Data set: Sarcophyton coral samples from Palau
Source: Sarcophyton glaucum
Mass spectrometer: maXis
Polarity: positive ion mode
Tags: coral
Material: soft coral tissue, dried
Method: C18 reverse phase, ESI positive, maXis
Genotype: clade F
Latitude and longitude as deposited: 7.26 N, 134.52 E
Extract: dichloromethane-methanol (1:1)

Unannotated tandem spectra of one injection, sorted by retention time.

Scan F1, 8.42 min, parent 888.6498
over 70%: [888.652]
30 to 70%: [104.081, 184.054]
10 to 30%: [482.358, 510.388, 520.506, 701.609]
up to 10%: [511.390, 702.612, 870.636]

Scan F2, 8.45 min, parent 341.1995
over 70%: [341.198]
10 to 30%: [339.186]
up to 10%: [93.043, 95.021, 107.062, 109.038, 119.061, 121.083, 161.074, 169.082]

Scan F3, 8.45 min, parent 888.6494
over 70%: [888.649]
30 to 70%: [104.080, 184.054]
10 to 30%: [482.357, 510.389, 520.505, 701.608, 702.610]
up to 10%: [511.392, 870.634]

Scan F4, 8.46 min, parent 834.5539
over 70%: [184.055, 305.201, 631.528]
30 to 70%: [309.306, 632.532, 775.527]
10 to 30%: [649.539, 651.525, 776.531, 832.589]

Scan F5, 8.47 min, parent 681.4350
over 70%: [681.435]
10 to 30%: [369.197]
up to 10%: [329.203, 370.200, 387.208, 429.220, 430.220, 621.414, 622.411, 623.416]

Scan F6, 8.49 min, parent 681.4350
over 70%: [681.435]
10 to 30%: [369.198]
up to 10%: [213.113, 370.199, 387.205, 429.223, 430.225, 621.410, 622.413, 623.426]

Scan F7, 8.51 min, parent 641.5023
over 70%: [516.474]
30 to 70%: [260.224, 498.464, 499.467, 517.480]
10 to 30%: [339.184, 500.478, 518.491, 520.505, 639.407]

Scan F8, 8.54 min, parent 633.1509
over 70%: [633.150]
10 to 30%: [630.456]
up to 10%: [325.199, 326.210, 327.217, 357.056, 486.465, 487.474, 505.479, 631.463]

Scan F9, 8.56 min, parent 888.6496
over 70%: [888.650]
30 to 70%: [104.081, 184.054]
10 to 30%: [482.357, 483.362, 510.390, 520.509, 701.607]
up to 10%: [207.980, 871.642]

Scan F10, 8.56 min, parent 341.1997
over 70%: [341.198]
10 to 30%: [105.044, 107.059, 109.037, 159.094, 339.184]
up to 10%: [147.097, 169.083, 215.127, 322.252]

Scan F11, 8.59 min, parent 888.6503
over 70%: [888.652]
30 to 70%: [104.080, 184.054, 482.355]
10 to 30%: [483.359, 510.389, 520.503, 701.608, 870.645]
up to 10%: [702.607]

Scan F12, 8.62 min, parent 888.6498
over 70%: [888.648]
30 to 70%: [104.080, 184.054, 482.356, 510.387]
10 to 30%: [483.360, 511.392, 518.492, 701.611, 818.613]
